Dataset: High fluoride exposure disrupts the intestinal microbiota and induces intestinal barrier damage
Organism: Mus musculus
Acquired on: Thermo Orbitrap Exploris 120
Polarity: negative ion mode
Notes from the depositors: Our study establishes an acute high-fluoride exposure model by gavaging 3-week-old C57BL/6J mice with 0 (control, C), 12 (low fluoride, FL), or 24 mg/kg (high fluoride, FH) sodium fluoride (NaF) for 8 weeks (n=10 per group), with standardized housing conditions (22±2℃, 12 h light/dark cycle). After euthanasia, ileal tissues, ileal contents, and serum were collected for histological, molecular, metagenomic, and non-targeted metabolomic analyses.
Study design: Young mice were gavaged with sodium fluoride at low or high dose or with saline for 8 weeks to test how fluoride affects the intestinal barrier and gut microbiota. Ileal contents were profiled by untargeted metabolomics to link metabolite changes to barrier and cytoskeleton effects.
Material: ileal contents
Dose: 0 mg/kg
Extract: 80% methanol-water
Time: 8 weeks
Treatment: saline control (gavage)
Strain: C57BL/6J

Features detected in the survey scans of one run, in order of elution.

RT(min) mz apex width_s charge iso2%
3.31 278.1062 5.8e5 3 1 -
3.31 242.0488 2.6e6 4 1 5
3.31 316.1297 1.0e6 2 1 -
3.31 213.0764 4.6e5 2 - -
3.32 138.0558 6.4e5 2 - -
3.32 182.0455 4.8e5 2 - -
3.32 286.1767 1.9e6 2 1 -
3.32 383.0910 1.8e6 3 1 -
3.32 172.9910 8.2e5 6 - -
3.32 260.1036 2.2e6 2 1 -
3.32 358.1611 1.6e6 4 1 -
3.32 401.2174 4.5e5 3 1 -
3.33 310.1767 1.0e6 2 1 -
3.33 162.0557 9.1e5 2 1 -
3.33 243.1710 6.9e5 2 1 -
3.33 201.0765 6.1e5 2 - -
3.33 244.0103 4.7e5 4 - -
3.34 427.2331 7.1e5 3 1 -
3.34 274.1291 6.5e5 2 1 -
3.34 248.0958 1.2e6 2 1 -
3.34 352.0522 8.4e5 3 1 9
3.35 212.0925 9.4e5 2 1 -
3.35 524.2717 7.8e5 3 1 -
3.35 240.0366 7.5e5 6 - -
3.35 344.1819 5.0e5 2 1 -
3.35 231.0385 4.9e5 8 - -
3.36 137.0242 1.8e6 2 1 -
3.36 258.1342 1.6e6 2 1 -
3.36 242.0222 1.3e6 2 1 34
3.36 269.0411 1.3e6 2 1 -
3.36 346.1321 6.0e5 2 1 -
3.37 385.1066 2.7e6 3 1 4
3.37 189.1129 2.0e6 2 1 -
3.37 422.1561 1.1e6 2 1 -
3.37 316.1760 1.0e6 2 1 -
3.37 587.2676 5.8e5 2 1 -
3.37 391.1367 5.0e5 2 1 -
3.38 427.1177 6.0e5 3 1 -
3.38 263.1397 5.7e5 2 1 -
3.38 289.1652 4.8e5 2 1 -
3.39 275.0226 7.1e5 3 1 -
3.39 365.1961 6.1e5 2 1 -
3.39 435.1881 8.1e5 4 1 -
3.39 293.0984 7.7e5 2 - -
3.39 241.1190 1.4e6 2 1 -
3.39 75.0086 1.3e6 4 - -
3.40 356.1818 7.7e5 3 1 -
3.40 470.2613 4.9e5 2 1 -
3.40 259.1183 2.0e6 3 1 -
3.40 294.1012 1.4e6 3 1 5
3.40 539.2491 8.8e5 2 1 9
3.41 487.2399 4.5e5 2 1 -
3.41 243.1710 7.5e5 3 1 -
3.41 215.0922 5.2e5 5 1 -
3.42 203.0922 1.5e6 2 1 -
3.42 272.1135 7.7e5 4 - -
3.42 402.1334 7.2e5 2 1 -
3.42 270.0979 5.8e5 2 - -
3.42 281.1061 5.2e5 3 1 -
3.42 395.2067 5.1e5 4 1 -
3.42 87.0086 1.5e6 3 - -
3.42 375.1304 5.8e5 2 1 -
3.42 274.1114 4.6e5 2 1 21
3.43 421.1358 3.2e6 2 1 3
3.43 411.0744 1.5e6 3 1 5
3.43 381.2273 7.7e5 3 1 -
3.43 411.1065 6.3e5 2 1 34
3.43 325.0719 4.7e5 2 - -
3.43 350.1267 4.7e5 3 - -
3.44 271.0468 1.1e6 2 1 -
3.45 537.2672 1.3e6 2 1 -
3.45 377.1235 1.2e6 2 1 -
3.45 388.1715 5.5e5 2 1 -
3.45 318.0614 7.2e5 2 1 -
3.45 261.1339 6.6e5 3 1 -
3.46 87.0086 1.5e6 2 - -
3.46 255.0870 1.0e6 2 1 -
3.46 261.0876 1.0e6 3 1 -
3.46 461.1657 4.6e5 2 1 -
3.46 260.1499 2.9e6 2 1 -
3.46 274.1291 2.3e6 2 1 -
3.46 485.2246 2.1e6 2 1 8
3.47 217.1078 9.4e5 2 1 -
3.47 175.0973 7.8e5 2 1 -
3.47 258.1343 1.9e6 2 1 -
3.47 333.1005 4.6e5 3 - -
3.48 213.9635 2.3e6 5 1 9
3.48 404.1918 1.5e6 2 1 -
3.48 559.2251 9.8e5 2 1 7
3.48 416.0588 4.9e5 4 1 -
3.48 385.2224 4.6e5 3 1 -
3.48 253.0172 2.1e6 3 1 5
3.48 243.1710 1.1e6 2 1 -
3.48 286.1292 8.0e5 2 1 -
3.48 213.0765 5.0e5 2 - -
3.49 387.1224 1.3e6 3 1 -
3.49 289.0747 1.5e6 3 1 5
3.49 319.1394 1.2e6 2 1 -
3.49 222.0802 1.0e6 3 1 -
3.49 409.0590 5.6e5 3 1 -
3.50 511.1386 2.0e6 3 1 6
3.50 417.2346 5.2e5 2 1 -
3.50 253.9253 5.0e5 4 - -
3.50 259.0751 4.5e5 2 - -
3.51 351.1473 9.3e5 3 1 -
3.51 285.1703 9.1e5 2 1 -
3.51 397.1861 9.0e5 2 1 -
3.51 309.1008 7.4e5 7 1 -
3.52 440.2507 2.7e6 2 1 3
3.52 332.0803 1.5e6 3 1 4
3.52 75.0086 1.3e6 12 - -
3.52 228.1238 6.3e5 3 1 -
3.52 363.1442 6.1e5 2 - -
3.52 300.1924 4.7e5 2 1 -
3.52 350.1265 4.5e5 3 - -
3.53 495.1184 2.4e6 2 1 4
3.53 406.1170 7.6e5 3 1 -
3.53 330.0648 4.6e5 3 1 -
3.54 203.0922 7.0e5 2 1 -
3.54 306.1012 5.9e5 4 - -
3.54 165.0190 1.6e6 15 1 -
3.54 314.1063 7.7e5 2 1 -
3.54 241.1190 5.1e5 2 1 -
3.55 331.1182 2.9e6 2 1 -
3.55 339.0568 6.1e5 3 1 -
3.56 301.1399 1.8e6 2 1 -
3.56 277.1554 5.7e5 2 1 -
3.56 365.0805 2.2e6 3 1 4
3.56 515.1919 6.1e5 3 1 -
3.56 239.0380 4.5e5 3 - -
3.57 215.0922 2.5e6 5 1 -
3.57 222.0263 5.6e5 2 - -
3.57 300.1923 4.6e5 2 - -
3.58 513.1542 8.7e5 3 1 -
3.58 259.1183 7.0e5 3 1 -
3.58 365.1266 6.7e5 3 1 -
3.58 160.0401 5.2e5 2 - -
3.58 435.1405 1.0e6 2 1 -
3.58 287.1859 2.8e6 2 1 -
3.58 662.3207 5.5e5 3 1 -
3.59 242.1030 6.1e5 3 1 -
3.59 428.1667 5.1e5 4 - -
3.59 293.0629 2.2e6 3 1 8
3.59 438.0970 1.2e6 3 1 -
3.59 291.0650 6.3e5 3 1 -
3.60 323.0801 7.4e5 3 1 -
3.60 393.1910 5.6e5 2 1 -
3.60 411.2016 4.7e5 3 1 -
3.61 213.0765 1.7e6 2 1 -
3.61 229.1442 1.5e6 2 1 -
3.61 277.1553 1.4e6 2 1 -
3.61 436.1062 7.2e5 3 1 -
3.61 361.1402 7.0e5 2 1 -
3.61 308.1167 5.4e5 5 - -
3.62 377.1961 1.2e6 4 1 -
3.62 403.1541 5.1e5 2 1 -
3.62 244.5621 4.9e5 7 - -
3.62 409.2221 4.7e5 4 - -
3.62 375.1078 1.6e6 2 1 -
3.62 363.1803 6.6e5 2 1 -
3.63 379.0962 5.9e5 2 1 -
3.63 681.1850 5.1e5 7 1 13
3.63 663.1744 9.3e5 7 1 -
3.63 172.0976 7.7e5 2 1 -
3.63 190.0506 7.2e5 2 - -
3.64 395.0797 1.4e6 3 1 -
3.64 511.1386 1.6e6 3 1 6
3.64 335.1248 1.1e6 2 1 -
3.64 125.0606 8.2e5 2 - -
3.64 481.2437 8.0e5 3 1 -
3.64 169.0503 4.7e5 2 - -
3.65 171.0660 2.1e6 2 1 -
3.65 230.1030 1.1e6 2 1 -
3.65 325.0746 8.1e5 3 1 -
3.65 347.1342 4.6e5 3 - -
3.65 381.2274 3.3e6 2 1 3
3.65 192.0663 1.8e6 2 1 -
3.65 285.1703 1.2e6 2 1 -
3.65 342.1914 9.9e5 2 1 -
3.65 516.2630 9.5e5 4 1 -
3.65 323.1608 7.4e5 2 1 -
3.65 859.2476 4.9e5 6 - -
3.65 383.0919 4.7e5 3 1 -
3.65 463.0871 4.5e5 2 1 -
3.65 321.1453 1.4e6 2 1 -
3.65 427.2330 1.4e6 3 1 -
3.65 280.1032 6.7e5 2 1 -
3.66 617.2231 5.3e5 2 1 -
3.66 364.1788 2.8e6 3 1 4
3.66 395.2067 1.7e6 2 1 -
3.66 365.0805 1.2e6 3 1 -
3.66 300.1269 7.6e5 2 1 -
3.66 318.1011 6.4e5 3 1 -
3.66 298.1112 5.2e5 2 1 -
3.66 237.0800 5.0e5 8 - -
3.67 131.0711 2.8e6 2 1 -
3.67 379.2118 1.4e6 3 1 -
3.68 635.2718 8.1e5 3 1 -
3.68 261.1339 8.4e5 3 1 -
3.68 121.0293 2.9e6 2 1 -
